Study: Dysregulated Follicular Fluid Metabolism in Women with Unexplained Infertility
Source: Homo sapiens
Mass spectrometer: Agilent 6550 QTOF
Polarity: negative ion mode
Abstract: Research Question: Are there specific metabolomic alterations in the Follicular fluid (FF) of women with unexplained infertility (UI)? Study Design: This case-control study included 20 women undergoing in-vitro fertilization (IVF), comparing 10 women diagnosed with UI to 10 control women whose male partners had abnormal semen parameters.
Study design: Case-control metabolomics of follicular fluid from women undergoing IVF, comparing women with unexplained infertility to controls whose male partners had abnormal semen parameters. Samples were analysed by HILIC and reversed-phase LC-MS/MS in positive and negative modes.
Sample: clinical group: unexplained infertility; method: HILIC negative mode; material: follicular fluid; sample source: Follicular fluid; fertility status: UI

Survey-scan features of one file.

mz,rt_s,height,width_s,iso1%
528.2182,694,3.4e2,24,-
405.1733,694,3.2e2,21,-
222.8378,695,1.3e3,180,-
128.0077,695,1.3e3,29,-
171.0154,695,1.2e3,67,-
201.8299,695,7.0e2,194,-
437.0695,695,6.5e2,18,-
153.0204,695,6.5e2,22,-
428.0637,695,5.8e2,20,-
121.0258,695,4.9e2,34,-
297.0755,696,8.5e2,12,-
450.0617,696,7.8e2,50,-
309.0446,696,6.7e2,28,-
383.1748,696,5.6e2,74,-
369.0932,696,5.5e2,23,-
129.0167,696,5.4e2,48,-
307.0329,696,4.4e2,9,-
395.2677,696,4.2e2,19,-
268.0805,696,3.4e2,10,-
277.0484,697,7.3e2,45,-
278.0633,697,6.3e2,21,-
266.1451,697,4.9e2,19,-
485.1720,697,4.6e2,13,-
242.1703,697,4.1e2,26,-
375.8935,697,3.9e2,25,-
207.0296,697,3.7e2,10,-
118.8966,703,6.4e2,142,-
255.0136,703,5.8e2,36,-
360.0931,703,4.6e2,13,-
352.1131,703,3.6e2,35,-
221.8978,704,7.5e2,104,-
256.0877,704,6.2e2,12,-
330.0787,704,4.9e2,11,-
318.0900,704,4.7e2,22,-
370.0269,704,3.9e2,15,-
305.1109,704,3.6e2,20,-
408.0596,704,3.6e2,19,-
397.2227,704,3.6e2,12,-
152.8827,705,5.9e2,12,-
452.0750,705,5.4e2,18,-
415.1034,705,5.3e2,26,-
494.5628,705,4.3e2,31,-
126.0185,705,3.9e2,23,-
113.0205,705,3.8e2,12,-
473.0644,706,8.9e2,31,-
190.9944,706,6.1e2,27,-
355.9928,706,5.2e2,31,-
363.1353,706,3.9e2,17,-
518.5603,706,3.3e2,21,-
731.0206,706,2.9e2,17,-
329.9169,706,2.8e2,26,-
267.0617,707,8.3e2,10,-
218.0628,707,6.0e2,20,-
477.1644,707,4.8e2,21,-
292.0979,707,4.7e2,23,-
236.1005,707,4.5e2,12,-
245.0392,707,4.3e2,34,-
483.0528,707,4.3e2,23,-
840.1367,707,3.0e2,20,-
491.0795,707,2.8e2,11,-
359.0925,708,1.4e3,12,37
164.9231,708,8.7e2,94,-
358.9874,708,3.1e2,9,-
215.0267,709,1.1e3,43,-
297.0760,709,8.0e2,53,-
177.9082,709,6.7e2,28,-
174.0110,709,5.3e2,71,-
268.0777,709,5.2e2,30,-
305.0568,709,5.1e2,35,-
169.8301,709,4.0e2,19,-
636.0508,709,3.2e2,20,-
157.8587,709,3.1e2,20,-
445.1817,709,2.9e2,18,-
479.0635,709,2.9e2,23,-
236.9841,709,2.6e2,21,-
146.0419,714,1.1e3,34,-
215.0630,714,8.7e2,46,-
297.0799,714,7.7e2,17,-
370.1107,714,6.4e2,156,-
314.0232,714,4.8e2,24,-
449.0880,714,4.7e2,51,-
237.9118,714,4.1e2,11,-
372.0976,714,3.6e2,13,-
358.0147,714,3.1e2,22,-
391.0937,715,1.1e3,32,-
147.0065,715,6.0e2,23,-
419.1146,715,5.6e2,11,-
420.0948,715,5.4e2,51,-
270.0362,715,4.4e2,47,-
437.1964,715,3.7e2,30,-
275.0479,716,1.2e3,90,-
361.0928,716,8.3e2,68,-
333.1021,716,7.6e2,27,-
125.8962,716,7.3e2,56,-
185.0518,716,6.9e2,82,-
343.0708,716,3.5e2,22,-
214.9111,716,2.8e2,11,-
187.0680,717,1.4e3,25,-
371.8993,717,1.3e3,365,-
149.0423,717,9.0e2,31,-
306.0567,717,5.8e2,37,-
473.5667,717,5.4e2,46,-
405.1041,717,4.6e2,37,-
634.0671,717,3.3e2,17,-
234.9846,717,3.0e2,30,-
431.1160,718,1.0e3,45,-
203.0521,718,6.4e2,93,-
260.8111,718,5.4e2,56,-
432.1230,718,5.3e2,55,-
126.0225,718,4.6e2,25,-
450.0950,718,4.0e2,27,-
216.0629,718,3.5e2,15,-
376.0952,718,3.4e2,17,-
217.8453,719,1.6e3,374,-
373.8964,719,1.2e3,342,-
253.8216,719,1.0e3,211,-
369.0955,719,6.3e2,31,-
118.9774,719,5.4e2,68,-
242.1699,719,4.5e2,12,-
298.0778,719,3.3e2,21,-
328.0132,719,2.9e2,19,-
501.0609,720,4.9e2,15,-
343.0642,720,4.2e2,14,-
460.1640,720,3.2e2,27,-
200.8009,725,7.8e2,68,-
203.7946,725,6.0e2,263,-
502.2041,725,5.0e2,14,-
334.1401,725,4.6e2,22,-
314.1390,725,4.5e2,22,-
295.0251,725,4.1e2,21,-
126.9014,725,4.0e2,29,-
437.0670,725,3.6e2,25,-
246.9450,725,3.2e2,20,-
323.0682,725,3.2e2,23,-
290.0628,727,6.8e2,18,-
437.0732,727,6.3e2,32,-
119.0312,727,5.4e2,11,-
121.0260,727,4.5e2,36,-
305.1115,727,4.1e2,10,-
290.8981,727,3.7e2,19,-
186.8692,730,1.0e3,162,-
419.0723,730,6.9e2,31,-
401.1228,730,5.8e2,59,-
309.0748,730,5.4e2,22,-
318.0542,730,4.0e2,17,-
116.0319,730,3.5e2,18,-
361.0979,731,8.5e2,30,-
279.0327,731,4.8e2,28,-
367.1083,731,3.8e2,16,-
295.0616,731,3.7e2,21,-
130.9621,732,8.1e2,91,-
309.0416,732,5.4e2,22,-
401.0720,732,3.8e2,44,-
339.0290,732,3.4e2,21,-
421.1493,732,3.3e2,20,-
258.8142,736,1.2e3,199,-
218.0622,736,6.4e2,56,-
122.0216,736,6.0e2,91,-
332.0695,736,4.2e2,15,-
358.0091,736,3.3e2,21,-
256.8172,738,1.2e3,179,-
158.9750,738,4.7e2,43,-
402.9916,738,2.8e2,25,-
209.0615,739,5.3e2,31,-
132.9941,740,9.9e2,18,-
208.9076,740,4.8e2,6,-
166.0109,740,4.4e2,21,-
130.8862,741,3.4e2,16,-
255.2278,742,2.7e2,20,-
473.1763,744,4.3e2,21,-
451.5692,748,4.3e2,70,-
516.0479,748,3.7e2,29,-
372.1024,748,3.2e2,12,-
321.0649,749,4.7e2,10,-
254.0399,750,9.3e2,49,-
326.0848,750,4.6e2,9,-
126.0169,750,4.3e2,23,-
383.1767,750,3.9e2,11,-
365.0412,750,3.8e2,12,-
368.0297,751,4.4e2,18,-
515.5585,751,4.1e2,5,-
177.0360,752,1.4e3,50,-
234.9842,752,3.9e2,30,-
166.0082,752,3.6e2,11,-
818.1364,752,3.2e2,13,-
363.1351,752,3.0e2,19,-
339.0271,752,2.8e2,14,-
198.8037,753,1.3e3,314,-
290.0812,753,7.6e2,24,-
309.0462,753,5.7e2,10,-
433.0606,753,5.1e2,49,-
219.0436,753,4.3e2,19,-
188.0526,753,3.1e2,24,-
323.0681,753,2.7e2,10,-
196.8067,754,1.1e3,233,-
261.8873,754,5.8e2,209,-
317.0196,754,4.9e2,32,-
399.1062,754,4.0e2,29,-
428.1181,754,3.7e2,10,-
364.0718,754,3.0e2,10,-
129.0523,754,2.3e2,20,-
617.2886,759,7.2e2,12,40
314.1385,759,4.7e2,20,-
245.0382,759,4.3e2,17,-
181.8344,759,3.2e2,12,-
299.9449,761,6.0e2,13,-
260.9137,761,5.2e2,127,-
268.0802,761,3.9e2,43,-
263.0441,761,3.9e2,16,-
449.0911,761,3.8e2,24,-
450.0628,761,3.8e2,12,-
270.0362,761,2.6e2,10,-
421.0900,762,7.8e2,114,-
299.9468,762,6.7e2,342,-
375.8936,762,5.1e2,55,-
147.0254,762,5.0e2,52,-
318.0899,762,4.8e2,10,-
461.1584,762,4.5e2,53,-
396.0949,762,3.5e2,38,-
138.8565,762,3.3e2,18,-
297.0814,763,7.5e2,27,-
171.0138,763,6.1e2,22,-
174.0083,763,4.7e2,14,-
109.0265,763,3.2e2,23,-
422.1256,763,2.9e2,17,-
404.1368,764,4.6e2,13,-
196.0297,764,3.6e2,19,-
216.0621,764,3.2e2,20,-
299.0181,764,3.2e2,19,-
165.8323,766,1.3e3,114,-
215.0269,766,9.6e2,40,-
378.0858,766,6.3e2,45,-
343.1053,766,5.4e2,23,-
209.0572,766,4.8e2,16,-
212.9235,766,3.9e2,29,-
503.0653,766,3.8e2,31,-
130.8855,766,3.7e2,13,-
405.1011,766,3.6e2,34,-
408.0640,766,3.6e2,19,-
128.8894,766,3.2e2,10,-
273.0306,770,6.5e2,33,-
367.1094,770,4.4e2,23,-
235.0025,770,4.0e2,19,-
352.1130,770,3.6e2,18,-
437.1976,770,3.3e2,19,-
177.0359,771,1.6e3,123,-
225.0390,771,9.2e2,274,-
474.1628,771,5.6e2,68,-
217.1016,771,4.0e2,32,-
166.0467,771,3.6e2,26,-
243.0568,771,3.0e2,12,-
309.0765,772,6.0e2,37,-
387.0985,772,5.0e2,33,-
518.0561,772,4.9e2,33,-
333.0676,772,3.1e2,13,-
174.0528,773,7.3e2,89,-
473.0663,773,5.7e2,56,-
332.0675,773,5.4e2,73,-
485.1755,773,5.4e2,92,-
367.0733,773,4.8e2,5,-
178.9799,773,3.6e2,28,-
360.1002,774,6.7e2,46,-
473.1747,774,5.5e2,12,-
140.0308,774,2.9e2,11,-
149.0416,775,1.2e3,28,-
402.1326,775,7.9e2,78,-
445.0614,775,7.1e2,135,-
177.9075,775,5.4e2,205,-
330.0759,775,4.5e2,41,-
502.2026,775,4.3e2,23,-
312.9021,775,3.7e2,15,-
437.0707,775,3.6e2,14,-
460.1655,778,5.9e2,26,-
419.0766,778,5.3e2,13,-
481.0553,778,4.8e2,38,-
221.0597,778,4.5e2,32,-
611.1359,778,3.6e2,31,-
326.0860,778,3.5e2,12,-
255.2265,778,3.1e2,23,-
440.1151,778,2.9e2,15,-
481.2220,782,4.8e2,53,-
233.9988,782,4.0e2,24,-
235.0049,782,3.2e2,12,-
343.0670,782,3.2e2,13,-
391.0944,783,9.3e2,56,-
162.0367,783,5.9e2,23,-
219.0427,783,3.7e2,21,-
132.9925,784,9.4e2,14,-
369.0936,784,6.1e2,59,-
187.0210,784,5.1e2,147,-
432.1298,784,4.7e2,55,-
547.0700,784,4.0e2,69,-
449.0888,784,4.0e2,21,-
144.0281,784,3.0e2,10,-
473.1693,785,5.4e2,16,-
221.8971,785,5.4e2,95,-
365.0404,785,4.8e2,23,-
147.0241,785,4.7e2,12,-
260.8109,785,4.3e2,35,-
502.0672,785,3.8e2,9,-
443.1951,785,3.4e2,14,-
272.9299,785,3.0e2,24,-
516.0502,785,2.7e2,12,-
331.0649,786,1.2e3,99,-
335.9231,786,1.2e3,329,-
191.0152,786,1.0e3,31,-
436.0731,786,7.1e2,18,-
218.0612,786,5.0e2,33,-
436.5648,786,5.0e2,14,-
122.0220,786,4.6e2,24,-
367.1098,786,4.1e2,11,-
515.0548,786,3.9e2,38,-
396.0990,786,3.8e2,8,-
171.0175,787,8.4e2,14,-
361.0927,787,8.0e2,14,-
118.8964,787,6.5e2,92,-
400.9951,787,5.5e2,83,-
311.1632,787,5.3e2,31,-
404.1349,787,4.7e2,23,-
310.0892,787,4.4e2,28,-
299.0204,787,3.9e2,31,-
229.1136,787,3.6e2,34,-
323.0670,787,3.4e2,26,-
263.8810,787,2.9e2,15,-
465.0604,790,1.0e3,161,-
342.0203,790,5.4e2,85,-
401.1225,790,5.2e2,63,-
165.0175,790,5.2e2,18,-
148.8597,790,4.1e2,34,-
158.9751,790,3.9e2,23,-
109.0253,790,3.5e2,14,-
259.0662,790,2.8e2,10,-
379.0768,794,7.1e2,88,-
164.0321,794,4.9e2,12,-
334.1381,794,4.8e2,38,-
110.0213,794,4.3e2,40,-
486.1077,794,3.8e2,18,-
339.0867,794,2.6e2,10,-
424.0871,795,5.5e2,78,-
422.0943,795,4.2e2,41,-
305.1121,795,4.0e2,45,-
484.1111,795,2.8e2,26,-
321.0699,797,6.9e2,67,-
383.1761,797,5.2e2,50,-
217.0421,797,5.1e2,21,-
402.1334,798,9.4e2,17,-
217.0264,798,5.4e2,20,-
468.1056,798,4.0e2,27,-
245.0378,798,4.0e2,21,-
362.0925,798,3.6e2,17,-
196.9898,798,2.9e2,12,-
267.0652,799,1.1e3,10,-
130.9622,799,5.5e2,78,-
268.0781,799,4.3e2,10,-
332.9092,799,4.3e2,43,-
473.5671,799,3.4e2,30,-
180.0269,799,2.9e2,11,-
209.0634,799,2.7e2,19,-
254.0395,800,9.1e2,56,-
524.0599,800,7.3e2,100,-
277.0455,800,7.0e2,22,-
296.0280,800,5.9e2,55,-
433.1671,800,5.9e2,104,-
332.1049,800,4.9e2,25,-
365.0440,800,3.6e2,10,-
236.0693,800,3.3e2,26,-
270.0371,800,2.3e2,13,-
401.0715,805,3.6e2,25,-
238.0458,806,6.9e2,97,-
309.0767,806,6.2e2,26,-
461.1603,806,5.5e2,30,-
474.2073,806,4.3e2,24,-
429.0673,806,3.0e2,11,-
125.8956,806,2.8e2,13,-
298.0285,807,6.9e2,123,-
378.0858,807,6.3e2,29,-
211.9701,807,5.1e2,179,-
433.0597,807,4.4e2,25,-
219.0462,807,4.3e2,24,-
525.2474,807,3.2e2,16,-
427.2122,807,2.6e2,22,-
442.0963,809,7.1e2,33,-
295.0634,809,4.4e2,12,-
387.0976,809,4.1e2,26,-
135.8912,809,4.1e2,36,-
263.8840,809,4.0e2,31,-
442.5644,809,3.5e2,23,-
211.0608,809,3.1e2,20,-
279.0646,809,2.8e2,12,-
171.0143,810,7.4e2,67,-
278.0651,810,6.7e2,18,-
330.0780,810,5.4e2,31,-
343.1023,810,5.4e2,84,-
432.1257,810,5.1e2,11,-
196.0335,810,3.6e2,11,-
445.1704,810,2.7e2,13,-
335.1216,811,6.8e2,67,-
187.0708,811,6.7e2,8,-
218.0636,811,6.2e2,23,-
203.8273,811,4.4e2,27,-
